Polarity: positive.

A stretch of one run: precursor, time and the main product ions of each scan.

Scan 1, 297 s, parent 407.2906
peak 135.0820 I=9
peak 259.8015 I=7
peak 261.0717 I=7
peak 268.0921 I=7
peak 312.1389 I=9
peak 343.1815 I=7
peak 355.1861 I=10
peak 366.7387 I=6
peak 374.2247 I=6
peak 387.2229 I=7
peak 391.2321 I=7
peak 405.2454 I=19
peak 405.2939 I=19
peak 407.2881 I=100

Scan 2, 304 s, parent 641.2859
peak 133.0874 I=10
peak 227.0625 I=17
peak 227.1274 I=37
peak 245.0724 I=42
peak 263.0798 I=21
peak 301.0952 I=11
peak 415.1686 I=9
peak 453.1797 I=51
peak 454.1825 I=17
peak 471.1938 I=25
peak 472.1936 I=13
peak 639.3317 I=14
peak 639.3683 I=8
peak 641.2798 I=100

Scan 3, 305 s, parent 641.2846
peak 89.0577 I=17
peak 177.1230 I=10
peak 227.0606 I=9
peak 227.1280 I=49
peak 245.0685 I=20
peak 263.0803 I=36
peak 415.2339 I=9
peak 453.1778 I=43
peak 454.1853 I=17
peak 471.1911 I=23
peak 638.3910 I=10
peak 639.2870 I=10
peak 639.3312 I=19
peak 641.2874 I=100

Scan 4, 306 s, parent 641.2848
peak 133.0880 I=15
peak 177.1112 I=13
peak 227.0611 I=18
peak 227.1290 I=35
peak 245.0727 I=23
peak 263.0830 I=22
peak 397.2164 I=8
peak 453.1858 I=32
peak 454.1744 I=9
peak 455.2310 I=12
peak 471.1700 I=8
peak 638.3885 I=10
peak 639.3359 I=21
peak 641.2827 I=100

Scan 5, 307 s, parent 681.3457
peak 89.0591 I=31
peak 151.0810 I=8
peak 173.1209 I=11
peak 184.0704 I=12
peak 185.1168 I=11
peak 211.0916 I=10
peak 267.1255 I=12
peak 493.2445 I=13
peak 495.2827 I=9
peak 678.4393 I=8
peak 679.3290 I=22
peak 679.3709 I=24
peak 679.4673 I=38
peak 681.3448 I=100

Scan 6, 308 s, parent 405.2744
peak 97.1019 I=4
peak 121.1010 I=4
peak 146.0583 I=4
peak 159.0843 I=6
peak 173.1083 I=4
peak 191.0363 I=5
peak 218.0788 I=4
peak 243.1661 I=5
peak 247.0859 I=4
peak 270.9771 I=4
peak 297.2967 I=4
peak 349.2915 I=4
peak 403.2495 I=5
peak 405.2729 I=100

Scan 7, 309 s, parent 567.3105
peak 119.0850 I=9
peak 125.0975 I=10
peak 133.0851 I=17
peak 149.0967 I=8
peak 166.1044 I=9
peak 229.0877 I=9
peak 287.1430 I=11
peak 379.2127 I=10
peak 535.3348 I=8
peak 564.2824 I=9
peak 565.2891 I=8
peak 565.3315 I=13
peak 565.3637 I=10
peak 567.3173 I=100

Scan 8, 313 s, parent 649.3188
peak 89.0611 I=8
peak 131.0894 I=8
peak 177.1078 I=7
peak 215.1440 I=9
peak 227.1281 I=14
peak 335.2227 I=15
peak 423.1957 I=11
peak 461.2109 I=13
peak 646.3528 I=10
peak 646.4050 I=10
peak 647.2938 I=8
peak 647.3383 I=18
peak 647.3968 I=23
peak 649.3236 I=100

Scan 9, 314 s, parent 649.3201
peak 89.0606 I=8
peak 115.0761 I=6
peak 125.0884 I=6
peak 173.1144 I=7
peak 177.1237 I=7
peak 184.0875 I=5
peak 267.1101 I=5
peak 335.2196 I=7
peak 337.1049 I=7
peak 646.3671 I=9
peak 646.4009 I=9
peak 647.3449 I=12
peak 647.3922 I=9
peak 649.3178 I=100

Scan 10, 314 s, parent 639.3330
peak 89.0583 I=7
peak 113.0633 I=7
peak 153.1005 I=7
peak 159.1147 I=6
peak 263.0808 I=7
peak 422.2326 I=8
peak 451.2291 I=8
peak 453.1801 I=8
peak 623.4209 I=6
peak 636.3862 I=7
peak 636.4240 I=7
peak 637.3315 I=22
peak 637.4026 I=17
peak 639.3387 I=100

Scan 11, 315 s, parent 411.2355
peak 99.0842 I=10
peak 131.0783 I=12
peak 211.1009 I=11
peak 228.1034 I=10
peak 263.1044 I=10
peak 279.0643 I=9
peak 337.1434 I=15
peak 363.1960 I=10
peak 365.1892 I=12
peak 409.0927 I=12
peak 409.2307 I=23
peak 409.3109 I=23
peak 409.3491 I=18
peak 411.2342 I=100

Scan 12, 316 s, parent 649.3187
peak 99.0783 I=15
peak 115.0807 I=16
peak 133.0844 I=13
peak 163.1477 I=12
peak 177.1125 I=20
peak 215.1457 I=13
peak 227.1224 I=16
peak 228.0543 I=11
peak 259.0922 I=14
peak 313.1671 I=11
peak 627.4307 I=11
peak 646.4136 I=16
peak 647.3712 I=31
peak 649.3263 I=100

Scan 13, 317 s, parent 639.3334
peak 85.0633 I=11
peak 117.0833 I=7
peak 133.0874 I=9
peak 152.1454 I=7
peak 249.1091 I=8
peak 341.1212 I=8
peak 347.1056 I=7
peak 495.2790 I=7
peak 635.4457 I=7
peak 636.3423 I=11
peak 637.2997 I=14
peak 637.3511 I=16
peak 637.3983 I=17
peak 639.3384 I=100

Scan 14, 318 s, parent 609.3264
peak 89.0609 I=15
peak 134.0899 I=11
peak 154.0869 I=26
peak 227.1324 I=33
peak 232.1335 I=14
peak 426.3270 I=36
peak 427.3316 I=25
peak 444.3304 I=14
peak 606.3299 I=13
peak 606.3940 I=15
peak 607.2554 I=14
peak 607.3214 I=67
peak 607.3900 I=27
peak 609.3275 I=100

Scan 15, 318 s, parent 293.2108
peak 81.0677 I=11
peak 86.0659 I=10
peak 89.0531 I=7
peak 111.0805 I=8
peak 155.0722 I=7
peak 155.0929 I=11
peak 190.8702 I=10
peak 199.1225 I=8
peak 223.1445 I=10
peak 241.0087 I=8
peak 258.2607 I=7
peak 277.1919 I=10
peak 277.2159 I=9
peak 293.2082 I=100

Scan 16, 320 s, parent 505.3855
peak 105.0702 I=5
peak 225.0990 I=26
peak 226.1030 I=7
peak 261.1458 I=4
peak 350.3167 I=77
peak 351.3210 I=21
peak 415.2153 I=4
peak 471.3115 I=4
peak 485.3256 I=5
peak 489.3489 I=4
peak 502.2958 I=6
peak 503.3028 I=23
peak 503.3397 I=29
peak 505.3893 I=100

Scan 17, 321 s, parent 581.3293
peak 115.0733 I=10
peak 125.0944 I=6
peak 193.1174 I=7
peak 199.1323 I=7
peak 217.1526 I=7
peak 222.1317 I=6
peak 227.1283 I=7
peak 393.2269 I=18
peak 409.2209 I=11
peak 410.2085 I=6
peak 421.2191 I=8
peak 578.3558 I=8
peak 579.3318 I=29
peak 581.3260 I=100

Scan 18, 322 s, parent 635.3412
peak 89.0575 I=12
peak 135.1120 I=7
peak 227.1305 I=8
peak 263.1690 I=8
peak 285.1871 I=7
peak 311.1870 I=7
peak 319.2263 I=8
peak 447.2287 I=7
peak 453.3013 I=8
peak 494.2723 I=6
peak 632.3481 I=7
peak 633.3648 I=22
peak 633.4197 I=15
peak 635.3400 I=100

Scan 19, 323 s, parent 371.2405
peak 126.1174 I=6
peak 127.1225 I=6
peak 171.1012 I=9
peak 189.1120 I=9
peak 217.1915 I=7
peak 221.1496 I=7
peak 274.0010 I=6
peak 311.0564 I=5
peak 327.1322 I=5
peak 339.1605 I=5
peak 369.1443 I=7
peak 369.2705 I=12
peak 369.3419 I=9
peak 371.2449 I=100

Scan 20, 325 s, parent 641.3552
peak 163.1092 I=30
peak 189.1114 I=13
peak 227.1293 I=100
peak 228.1327 I=15
peak 259.1738 I=15
peak 357.1484 I=13
peak 397.2219 I=65
peak 399.2462 I=15
peak 415.2290 I=40
peak 416.2422 I=14
peak 453.2485 I=50
peak 623.3401 I=24
peak 624.3515 I=31
peak 639.3488 I=16

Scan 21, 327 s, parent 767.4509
peak 353.2432 I=7
peak 371.1684 I=6
peak 416.2437 I=5
peak 459.2568 I=6
peak 511.3360 I=6
peak 579.3477 I=6
peak 749.4669 I=6
peak 752.4221 I=6
peak 763.4436 I=8
peak 764.3770 I=6
peak 764.4346 I=13
peak 764.5303 I=5
peak 765.4379 I=29
peak 767.4556 I=100

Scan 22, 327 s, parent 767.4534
peak 89.0596 I=16
peak 133.0833 I=6
peak 227.1215 I=7
peak 227.2036 I=17
peak 453.2131 I=6
peak 511.3378 I=6
peak 512.3445 I=11
peak 579.3432 I=8
peak 720.3773 I=7
peak 763.4130 I=16
peak 764.4033 I=9
peak 764.4399 I=11
peak 765.4439 I=41
peak 767.4573 I=100

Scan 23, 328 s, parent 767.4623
peak 81.0759 I=6
peak 89.0602 I=7
peak 115.0729 I=6
peak 133.0821 I=5
peak 177.1168 I=6
peak 227.1222 I=6
peak 227.1987 I=7
peak 303.1162 I=5
peak 511.3402 I=6
peak 764.4396 I=12
peak 765.4001 I=12
peak 765.4463 I=13
peak 765.5176 I=7
peak 767.4653 I=100

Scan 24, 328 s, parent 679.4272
peak 133.0795 I=7
peak 177.1122 I=8
peak 179.0411 I=6
peak 184.0769 I=9
peak 282.2883 I=7
peak 453.2826 I=9
peak 467.2489 I=6
peak 477.3146 I=7
peak 493.2694 I=7
peak 659.3705 I=9
peak 676.4103 I=12
peak 677.3803 I=12
peak 677.4271 I=41
peak 679.4206 I=100

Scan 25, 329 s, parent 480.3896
peak 137.1012 I=4
peak 161.0954 I=8
peak 199.1209 I=6
peak 199.1721 I=5
peak 200.0993 I=13
peak 240.2671 I=8
peak 281.2904 I=9
peak 282.2881 I=8
peak 337.2786 I=5
peak 350.3158 I=61
peak 351.3205 I=22
peak 478.2908 I=5
peak 478.4149 I=20
peak 480.3942 I=100

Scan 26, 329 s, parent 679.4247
peak 89.0578 I=15
peak 123.0783 I=10
peak 167.1044 I=15
peak 184.0732 I=12
peak 189.1101 I=10
peak 223.1335 I=8
peak 337.2066 I=8
peak 367.2508 I=11
peak 369.2011 I=8
peak 436.2828 I=8
peak 650.3767 I=8
peak 676.3576 I=11
peak 677.3917 I=36
peak 679.4229 I=100

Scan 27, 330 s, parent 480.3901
peak 125.1024 I=4
peak 199.1714 I=8
peak 200.1016 I=15
peak 201.1034 I=5
peak 237.1188 I=5
peak 240.2746 I=5
peak 281.2919 I=6
peak 337.2840 I=5
peak 350.3176 I=38
peak 351.3209 I=21
peak 405.1672 I=7
peak 478.3400 I=5
peak 478.4116 I=19
peak 480.3911 I=100

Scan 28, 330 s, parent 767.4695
peak 80.0580 I=9
peak 87.0447 I=9
peak 89.0600 I=12
peak 97.0734 I=8
peak 263.0931 I=8
peak 437.2340 I=10
peak 463.2392 I=11
peak 577.3549 I=8
peak 763.4216 I=8
peak 764.4404 I=10
peak 765.3746 I=16
peak 765.4343 I=51
peak 765.5468 I=10
peak 767.4730 I=100

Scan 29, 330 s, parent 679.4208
peak 133.0868 I=20
peak 167.1094 I=14
peak 177.1102 I=16
peak 184.0728 I=34
peak 425.2737 I=15
peak 523.4010 I=12
peak 621.3650 I=14
peak 634.3182 I=13
peak 657.3983 I=11
peak 665.3614 I=13
peak 676.3956 I=29
peak 677.3413 I=15
peak 677.3928 I=52
peak 679.4245 I=100

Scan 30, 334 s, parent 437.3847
peak 97.1039 I=1
peak 139.0849 I=1
peak 155.0815 I=4
peak 157.0963 I=22
peak 158.0997 I=2
peak 200.1372 I=1
peak 281.2943 I=1
peak 394.3331 I=1
peak 421.3512 I=1
peak 435.2484 I=4
peak 435.3209 I=13
peak 435.3704 I=10
peak 435.4157 I=2
peak 437.3856 I=100

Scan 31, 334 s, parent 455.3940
peak 119.0147 I=6
peak 133.0947 I=6
peak 157.1001 I=18
peak 199.1483 I=8
peak 201.0320 I=6
peak 227.0591 I=6
peak 282.2010 I=6
peak 282.2783 I=67
peak 283.2882 I=21
peak 325.3261 I=10
peak 437.2711 I=8
peak 452.3680 I=10
peak 453.3230 I=6
peak 455.3973 I=100

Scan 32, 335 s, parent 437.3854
peak 113.0695 I=1
peak 133.0868 I=2
peak 139.0858 I=3
peak 147.0803 I=1
peak 147.1138 I=1
peak 155.1162 I=1
peak 157.0962 I=16
peak 200.1303 I=1
peak 241.2758 I=1
peak 307.3099 I=1
peak 435.2702 I=3
peak 435.3248 I=13
peak 435.3771 I=9
peak 437.3852 I=100

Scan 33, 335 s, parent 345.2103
peak 117.0661 I=4
peak 163.1588 I=4
peak 184.1370 I=5
peak 244.1354 I=5
peak 266.1807 I=4
peak 282.2315 I=4
peak 282.2786 I=100
peak 283.2831 I=38
peak 284.2903 I=5
peak 314.1824 I=4
peak 325.2774 I=4
peak 326.3064 I=22
peak 327.3105 I=7
peak 343.3294 I=62

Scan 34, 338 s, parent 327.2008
peak 83.0512 I=19
peak 85.1071 I=14
peak 91.0542 I=29
peak 99.1196 I=15
peak 105.0687 I=31
peak 135.0665 I=18
peak 149.0965 I=18
peak 171.0105 I=25
peak 187.1478 I=24
peak 213.0605 I=23
peak 249.1491 I=14
peak 307.2633 I=26
peak 325.2617 I=21
peak 327.1978 I=100

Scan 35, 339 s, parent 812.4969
peak 87.0453 I=18
peak 89.0605 I=24
peak 133.0852 I=18
peak 173.0920 I=20
peak 177.1129 I=19
peak 227.2005 I=46
peak 477.2621 I=17
peak 801.4765 I=20
peak 809.4025 I=26
peak 809.4332 I=23
peak 809.4886 I=100
peak 809.9604 I=28
peak 809.9868 I=26
peak 810.4922 I=65

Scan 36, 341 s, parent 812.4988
peak 89.0581 I=27
peak 141.0884 I=20
peak 227.2003 I=100
peak 228.2021 I=21
peak 251.0749 I=18
peak 261.1312 I=17
peak 343.3417 I=22
peak 481.2604 I=25
peak 802.0048 I=30
peak 808.5100 I=18
peak 809.4993 I=45
peak 809.9628 I=25
peak 810.4628 I=28
peak 810.9502 I=18

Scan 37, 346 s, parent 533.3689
peak 123.0429 I=4
peak 133.0871 I=3
peak 228.2095 I=3
peak 297.2465 I=3
peak 299.0830 I=3
peak 357.2365 I=4
peak 412.1831 I=3
peak 419.1670 I=3
peak 513.3174 I=3
peak 515.2896 I=4
peak 530.3564 I=4
peak 531.2528 I=4
peak 531.3662 I=12
peak 533.3655 I=100

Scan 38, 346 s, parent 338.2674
peak 83.0783 I=18
peak 90.0642 I=20
peak 149.0825 I=18
peak 152.0973 I=17
peak 155.0857 I=27
peak 175.1112 I=17
peak 183.1141 I=18
peak 223.1869 I=22
peak 270.1994 I=15
peak 279.2332 I=15
peak 287.2371 I=16
peak 292.1129 I=20
peak 319.2736 I=20
peak 338.2644 I=100

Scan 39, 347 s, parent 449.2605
peak 113.0702 I=12
peak 213.1883 I=16
peak 258.9917 I=12
peak 383.1567 I=12
peak 401.1679 I=33
peak 419.1765 I=86
peak 420.1793 I=31
peak 426.2083 I=12
peak 437.1916 I=14
peak 446.2832 I=16
peak 446.3075 I=16
peak 447.2606 I=20
peak 447.3056 I=13
peak 449.2583 I=100

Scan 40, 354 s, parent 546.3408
peak 89.0631 I=24
peak 133.0879 I=13
peak 177.1101 I=11
peak 199.1231 I=8
peak 221.1376 I=8
peak 227.1308 I=10
peak 307.2696 I=48
peak 308.2618 I=9
peak 357.2294 I=8
peak 397.2220 I=8
peak 526.3502 I=13
peak 543.8290 I=9
peak 544.3328 I=8
peak 546.3398 I=100

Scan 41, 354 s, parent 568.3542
peak 99.0415 I=11
peak 133.0851 I=24
peak 243.1438 I=13
peak 245.1384 I=11
peak 263.2389 I=16
peak 307.2654 I=71
peak 308.2622 I=13
peak 523.3958 I=18
peak 565.3018 I=16
peak 565.3482 I=27
peak 565.9006 I=12
peak 566.2990 I=21
peak 566.3848 I=15
peak 568.3477 I=100

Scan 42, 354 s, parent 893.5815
peak 131.0677 I=1
peak 149.0947 I=1
peak 308.2734 I=2
peak 325.3265 I=4
peak 551.3259 I=2
peak 569.2953 I=2
peak 667.3439 I=1
peak 760.8487 I=1
peak 779.4730 I=2
peak 889.5032 I=1
peak 889.6341 I=6
peak 890.4814 I=2
peak 891.5608 I=1
peak 893.5796 I=100

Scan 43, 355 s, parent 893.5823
peak 308.2677 I=1
peak 323.3081 I=1
peak 325.3248 I=3
peak 595.3292 I=1
peak 779.4777 I=2
peak 889.5365 I=2
peak 889.6286 I=6
peak 890.4787 I=1
peak 890.6326 I=3
peak 891.4482 I=1
peak 891.5126 I=1
peak 891.5629 I=1
peak 891.6378 I=1
peak 893.5802 I=100

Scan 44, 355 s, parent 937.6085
peak 245.1409 I=1
peak 254.1546 I=1
peak 301.2926 I=1
peak 307.2601 I=3
peak 308.2643 I=3
peak 325.3177 I=4
peak 359.2141 I=1
peak 393.3230 I=1
peak 545.5565 I=1
peak 933.5897 I=1
peak 933.6577 I=3
peak 934.5286 I=1
peak 934.6559 I=3
peak 937.6062 I=100

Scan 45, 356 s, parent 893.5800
peak 89.0614 I=2
peak 165.1266 I=1
peak 245.1430 I=1
peak 307.2642 I=2
peak 308.2636 I=4
peak 325.3234 I=4
peak 779.4818 I=2
peak 795.5374 I=2
peak 864.3979 I=1
peak 889.6255 I=4
peak 890.6364 I=3
peak 891.5295 I=2
peak 891.6219 I=1
peak 893.5805 I=100

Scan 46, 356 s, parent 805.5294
peak 307.2593 I=2
peak 325.3214 I=3
peak 433.1976 I=2
peak 451.2053 I=1
peak 507.2689 I=3
peak 675.4280 I=1
peak 691.4239 I=1
peak 707.4934 I=2
peak 801.5194 I=1
peak 801.5812 I=2
peak 802.4359 I=1
peak 802.4893 I=2
peak 803.4189 I=1
peak 805.5275 I=100

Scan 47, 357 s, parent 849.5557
peak 133.0833 I=1
peak 177.1073 I=2
peak 307.1541 I=1
peak 307.2564 I=2
peak 308.2683 I=1
peak 325.3252 I=8
peak 666.9273 I=2
peak 735.4457 I=2
peak 736.4558 I=1
peak 845.6013 I=4
peak 846.5915 I=2
peak 847.4564 I=2
peak 847.6090 I=1
peak 849.5536 I=100

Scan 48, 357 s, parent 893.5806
peak 307.2628 I=4
peak 308.2679 I=1
peak 325.3228 I=7
peak 326.3096 I=1
peak 555.2740 I=2
peak 595.3325 I=2
peak 779.4853 I=2
peak 853.4850 I=2
peak 889.6204 I=4
peak 890.5732 I=1
peak 890.6382 I=2
peak 891.4615 I=2
peak 892.0536 I=2
peak 893.5812 I=100

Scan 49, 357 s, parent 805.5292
peak 117.0873 I=2
peak 308.2667 I=5
peak 325.3256 I=8
peak 415.1835 I=4
peak 419.1873 I=2
peak 433.1952 I=3
peak 434.1869 I=2
peak 451.1989 I=3
peak 639.4118 I=2
peak 801.5000 I=3
peak 801.5771 I=4
peak 802.5718 I=5
peak 803.5144 I=2
peak 805.5272 I=100

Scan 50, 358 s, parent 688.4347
peak 89.0598 I=8
peak 133.0833 I=6
peak 144.0772 I=7
peak 177.1091 I=12
peak 251.0796 I=7
peak 265.1603 I=9
peak 325.3249 I=9
peak 511.3221 I=5
peak 553.0466 I=5
peak 568.5233 I=5
peak 685.4122 I=10
peak 685.9478 I=37
peak 686.4576 I=36
peak 688.4281 I=100

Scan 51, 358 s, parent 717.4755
peak 89.0615 I=6
peak 109.1023 I=5
peak 307.2623 I=7
peak 325.3154 I=11
peak 333.1859 I=7
peak 363.1963 I=5
peak 493.3411 I=5
peak 534.3527 I=5
peak 604.3810 I=5
peak 714.4926 I=5
peak 715.3128 I=5
peak 715.3774 I=5
peak 715.4586 I=9
peak 717.4785 I=100

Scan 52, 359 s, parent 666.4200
peak 89.0605 I=13
peak 133.0866 I=16
peak 177.1077 I=5
peak 199.1262 I=4
peak 221.1361 I=5
peak 243.1561 I=8
peak 254.1380 I=5
peak 283.1680 I=5
peak 325.3303 I=4
peak 655.4239 I=12
peak 663.4149 I=12
peak 663.9360 I=33
peak 664.4416 I=26
peak 666.4189 I=100

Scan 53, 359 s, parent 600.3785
peak 89.0584 I=15
peak 102.0657 I=6
peak 133.0836 I=15
peak 177.1123 I=10
peak 221.1366 I=5
peak 243.1512 I=8
peak 505.2935 I=6
peak 589.3871 I=12
peak 589.8831 I=5
peak 597.3402 I=5
peak 597.3729 I=7
peak 597.8953 I=17
peak 598.4056 I=11
peak 600.3769 I=100

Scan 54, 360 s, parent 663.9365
peak 89.0617 I=29
peak 133.0868 I=56
peak 155.1021 I=19
peak 166.0889 I=19
peak 221.1387 I=28
peak 227.1999 I=25
peak 265.1652 I=23
peak 309.1904 I=16
peak 655.4294 I=45
peak 660.4001 I=17
peak 661.4014 I=30
peak 661.4650 I=25
peak 661.9672 I=23
peak 663.9396 I=100

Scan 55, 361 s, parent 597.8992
peak 89.0580 I=42
peak 133.0868 I=36
peak 177.1127 I=45
peak 199.1241 I=19
peak 210.1160 I=16
peak 221.1380 I=24
peak 227.2003 I=22
peak 228.2042 I=13
peak 232.1323 I=17
peak 287.1838 I=17
peak 589.3839 I=25
peak 589.8916 I=22
peak 595.4030 I=13
peak 597.8962 I=100

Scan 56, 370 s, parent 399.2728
peak 143.0839 I=1
peak 177.1104 I=1
peak 268.1693 I=1
peak 282.2796 I=11
peak 283.2710 I=3
peak 308.3046 I=1
peak 343.2325 I=1
peak 353.3174 I=1
peak 370.3414 I=1
peak 381.3317 I=1
peak 397.2291 I=1
peak 397.2941 I=5
peak 397.3441 I=2
peak 399.2710 I=100

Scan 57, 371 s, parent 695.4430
peak 89.0605 I=10
peak 124.0819 I=3
peak 133.0853 I=11
peak 144.0766 I=4
peak 177.1084 I=6
peak 221.1390 I=3
peak 265.1629 I=3
peak 301.2265 I=2
peak 333.1900 I=2
peak 684.4480 I=4
peak 692.4608 I=2
peak 692.9584 I=26
peak 693.4695 I=58
peak 695.4368 I=100

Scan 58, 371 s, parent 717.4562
peak 85.1024 I=4
peak 89.0592 I=9
peak 113.1303 I=3
peak 133.0848 I=14
peak 177.1107 I=4
peak 221.1373 I=6
peak 265.1640 I=3
peak 309.1913 I=3
peak 455.3765 I=4
peak 706.4637 I=3
peak 714.4336 I=3
peak 714.9722 I=27
peak 715.4750 I=33
peak 717.4488 I=100

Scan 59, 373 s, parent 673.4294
peak 89.0593 I=6
peak 133.0836 I=7
peak 175.1001 I=2
peak 177.1113 I=9
peak 221.1380 I=4
peak 265.1673 I=2
peak 276.1626 I=2
peak 283.1750 I=2
peak 662.4384 I=6
peak 662.9375 I=3
peak 670.4142 I=6
peak 670.9465 I=24
peak 671.4472 I=23
peak 673.4232 I=100

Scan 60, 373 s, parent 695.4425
peak 89.0585 I=6
peak 133.0855 I=6
peak 177.1139 I=7
peak 199.1237 I=3
peak 221.1365 I=8
peak 243.1528 I=3
peak 265.1648 I=3
peak 309.1866 I=3
peak 684.4460 I=4
peak 684.9503 I=5
peak 692.4301 I=7
peak 692.9595 I=28
peak 693.4662 I=40
peak 695.4373 I=100

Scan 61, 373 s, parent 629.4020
peak 89.0585 I=8
peak 133.0851 I=10
peak 155.0985 I=2
peak 177.1127 I=9
peak 199.1251 I=2
peak 221.1366 I=5
peak 243.1485 I=4
peak 617.4255 I=2
peak 618.4083 I=5
peak 618.9111 I=2
peak 626.3892 I=5
peak 626.9164 I=17
peak 627.4214 I=15
peak 629.3983 I=100

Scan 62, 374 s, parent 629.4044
peak 89.0590 I=7
peak 133.0868 I=11
peak 177.1107 I=7
peak 199.1222 I=2
peak 221.1378 I=6
peak 243.1488 I=2
peak 265.1624 I=2
peak 276.1585 I=2
peak 618.4046 I=4
peak 618.9109 I=4
peak 626.3917 I=6
peak 626.9200 I=21
peak 627.4180 I=16
peak 629.3985 I=100

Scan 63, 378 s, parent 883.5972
peak 133.0805 I=1
peak 207.0578 I=1
peak 393.3091 I=1
peak 879.6479 I=2
peak 880.6401 I=1
peak 881.5830 I=3
peak 883.5963 I=100

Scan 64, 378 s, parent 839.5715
peak 89.0594 I=1
peak 133.0850 I=1
peak 393.3083 I=1
peak 835.6166 I=3
peak 836.6169 I=2
peak 837.5599 I=3
peak 839.5697 I=100

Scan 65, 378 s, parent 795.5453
peak 133.0810 I=1
peak 393.3083 I=1
peak 394.3113 I=1
peak 421.3176 I=1
peak 791.6030 I=2
peak 792.5942 I=2
peak 793.5227 I=8
peak 795.5436 I=100

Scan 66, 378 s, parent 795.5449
peak 390.3095 I=1
peak 791.5983 I=3
peak 792.5891 I=2
peak 793.5266 I=5
peak 795.5444 I=100

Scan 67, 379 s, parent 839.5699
peak 89.0594 I=1
peak 133.0872 I=1
peak 835.5164 I=1
peak 835.6153 I=2
peak 836.6136 I=1
peak 837.5543 I=3
peak 837.6146 I=1
peak 839.5697 I=100

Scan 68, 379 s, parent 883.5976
peak 133.0831 I=1
peak 371.3269 I=1
peak 879.6459 I=3
peak 880.6454 I=2
peak 881.5781 I=2
peak 883.5964 I=100

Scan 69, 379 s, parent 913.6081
peak 133.0840 I=1
peak 371.3275 I=1
peak 538.3395 I=1
peak 560.3511 I=1
peak 892.6324 I=1
peak 909.6512 I=4
peak 910.6628 I=1
peak 911.5959 I=1
peak 913.6075 I=100

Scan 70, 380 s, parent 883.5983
peak 89.0596 I=1
peak 133.0883 I=1
peak 879.6501 I=3
peak 880.6553 I=1
peak 881.5230 I=1
peak 881.5735 I=1
peak 883.5966 I=100

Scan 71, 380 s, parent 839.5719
peak 89.0597 I=1
peak 133.0883 I=1
peak 835.6155 I=2
peak 836.6115 I=1
peak 837.5536 I=2
peak 839.5704 I=100

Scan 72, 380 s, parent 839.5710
peak 835.6249 I=2
peak 836.6270 I=2
peak 837.5522 I=1
peak 837.6102 I=1
peak 839.5704 I=100

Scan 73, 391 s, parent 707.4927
peak 704.5443 I=1
peak 707.4921 I=100

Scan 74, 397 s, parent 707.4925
peak 704.5436 I=1
peak 707.4917 I=100

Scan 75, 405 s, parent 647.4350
peak 135.0955 I=2
peak 223.1460 I=1
peak 255.2061 I=2
peak 309.2603 I=2
peak 351.2557 I=1
peak 369.3086 I=2
peak 391.2925 I=2
peak 403.2588 I=2
peak 629.3206 I=2
peak 631.4003 I=2
peak 643.4100 I=2
peak 644.4134 I=4
peak 645.3979 I=3
peak 647.4360 I=100

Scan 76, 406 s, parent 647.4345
peak 167.1037 I=3
peak 184.0742 I=3
peak 257.2377 I=4
peak 270.3062 I=3
peak 369.3153 I=3
peak 406.7706 I=2
peak 419.2333 I=3
peak 449.2419 I=2
peak 629.4537 I=3
peak 644.3825 I=2
peak 644.4878 I=3
peak 644.9862 I=2
peak 645.4003 I=5
peak 647.4363 I=100

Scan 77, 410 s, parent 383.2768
peak 113.0681 I=4
peak 127.0861 I=2
peak 129.0647 I=4
peak 130.0950 I=3
peak 143.0804 I=1
peak 189.0882 I=1
peak 213.1491 I=1
peak 258.1442 I=1
peak 296.2905 I=1
peak 324.3264 I=2
peak 351.7327 I=1
peak 381.3129 I=3
peak 381.3809 I=1
peak 383.2774 I=100

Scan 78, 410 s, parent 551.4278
peak 89.0605 I=15
peak 113.0692 I=16
peak 117.0895 I=9
peak 130.0986 I=25
peak 133.0850 I=7
peak 177.1118 I=18
peak 371.2239 I=7
peak 396.3602 I=24
peak 397.3612 I=9
peak 548.3522 I=13
peak 548.3936 I=7
peak 548.8536 I=18
peak 549.3714 I=31
peak 551.4313 I=100

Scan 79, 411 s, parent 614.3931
peak 97.1001 I=4
peak 133.0863 I=8
peak 221.1377 I=5
peak 353.1771 I=5
peak 491.3728 I=5
peak 593.4068 I=8
peak 595.4407 I=5
peak 597.4640 I=6
peak 603.3972 I=4
peak 611.3956 I=16
peak 611.4755 I=6
peak 611.9043 I=13
peak 612.4169 I=17
peak 614.3962 I=100

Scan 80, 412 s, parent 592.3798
peak 89.0580 I=5
peak 133.0833 I=4
peak 177.1105 I=3
peak 188.1047 I=3
peak 221.1391 I=4
peak 281.2975 I=4
peak 282.2770 I=4
peak 411.3598 I=3
peak 589.4224 I=37
peak 589.9050 I=8
peak 590.4258 I=24
peak 590.4868 I=4
peak 590.5233 I=3
peak 592.3809 I=100

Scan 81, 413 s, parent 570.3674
peak 89.0593 I=3
peak 133.0869 I=8
peak 177.1141 I=4
peak 188.1016 I=4
peak 199.1270 I=3
peak 254.1446 I=2
peak 285.2827 I=2
peak 461.2663 I=3
peak 559.3746 I=5
peak 559.8792 I=5
peak 567.3677 I=6
peak 567.8848 I=5
peak 568.3843 I=5
peak 570.3668 I=100

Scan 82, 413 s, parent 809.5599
peak 138.0952 I=1
peak 355.2804 I=3
peak 355.3282 I=1
peak 391.2957 I=2
peak 439.3472 I=1
peak 445.2912 I=1
peak 476.3097 I=1
peak 805.4731 I=1
peak 805.5206 I=4
peak 805.5898 I=2
peak 806.5239 I=2
peak 807.4884 I=1
peak 807.5574 I=3
peak 809.5605 I=100

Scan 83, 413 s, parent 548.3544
peak 89.0600 I=3
peak 133.0875 I=5
peak 177.1107 I=3
peak 188.1060 I=2
peak 199.1268 I=1
peak 221.1353 I=2
peak 393.3472 I=2
peak 537.3663 I=3
peak 537.8633 I=4
peak 545.4012 I=26
peak 545.8770 I=3
peak 546.3990 I=13
peak 546.4449 I=3
peak 548.3537 I=100

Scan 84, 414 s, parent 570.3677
peak 89.0584 I=9
peak 133.0869 I=6
peak 166.0906 I=3
peak 177.1106 I=4
peak 282.2749 I=2
peak 283.1727 I=3
peak 298.1619 I=3
peak 444.3320 I=3
peak 559.3818 I=7
peak 560.3734 I=2
peak 567.3586 I=3
peak 567.8866 I=13
peak 568.3867 I=8
peak 570.3674 I=100

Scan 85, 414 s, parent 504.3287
peak 89.0603 I=7
peak 102.0691 I=2
peak 133.0848 I=5
peak 134.0856 I=2
peak 155.0990 I=2
peak 166.0889 I=2
peak 177.1132 I=4
peak 197.2286 I=2
peak 395.2212 I=3
peak 493.3382 I=4
peak 501.3737 I=16
peak 501.8223 I=4
peak 502.3748 I=6
peak 504.3283 I=100

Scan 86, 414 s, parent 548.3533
peak 89.0590 I=8
peak 133.0900 I=4
peak 166.0894 I=2
peak 177.1124 I=3
peak 188.1017 I=4
peak 199.1258 I=3
peak 210.1158 I=2
peak 243.1553 I=2
peak 537.3608 I=7
peak 537.8661 I=6
peak 545.4002 I=36
peak 545.8715 I=6
peak 546.3778 I=13
peak 548.3529 I=100

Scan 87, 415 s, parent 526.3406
peak 89.0591 I=7
peak 133.0850 I=6
peak 155.0997 I=3
peak 166.0877 I=3
peak 177.1116 I=5
peak 210.1172 I=3
peak 310.3069 I=2
peak 417.2363 I=3
peak 417.7417 I=2
peak 515.3475 I=4
peak 523.3263 I=3
peak 523.8586 I=3
peak 524.3541 I=3
peak 526.3408 I=100

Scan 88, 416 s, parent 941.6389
peak 89.0600 I=1
peak 465.3348 I=1
peak 937.5778 I=1
peak 937.6876 I=4
peak 938.6904 I=2
peak 939.7078 I=1
peak 941.6376 I=100

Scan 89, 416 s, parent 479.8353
peak 85.1002 I=24
peak 89.0601 I=100
peak 133.0849 I=66
peak 155.0983 I=21
peak 177.1109 I=48
peak 188.1034 I=29
peak 210.1166 I=33
peak 221.1386 I=20
peak 254.1436 I=27
peak 276.1564 I=23
peak 373.2124 I=34
peak 471.3238 I=72
peak 471.8257 I=33
peak 479.8323 I=20

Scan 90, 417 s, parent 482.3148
peak 89.0608 I=10
peak 133.0858 I=6
peak 144.0778 I=2
peak 155.0992 I=2
peak 177.1133 I=4
peak 188.1046 I=2
peak 221.1373 I=3
peak 232.1259 I=2
peak 373.2129 I=3
peak 373.7180 I=2
peak 471.3267 I=3
peak 479.3028 I=4
peak 479.8084 I=3
peak 482.3142 I=100

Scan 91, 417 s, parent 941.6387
peak 133.0882 I=1
peak 615.4200 I=1
peak 937.6124 I=1
peak 937.6895 I=3
peak 937.7631 I=1
peak 938.6850 I=1
peak 939.6293 I=1
peak 941.6381 I=100
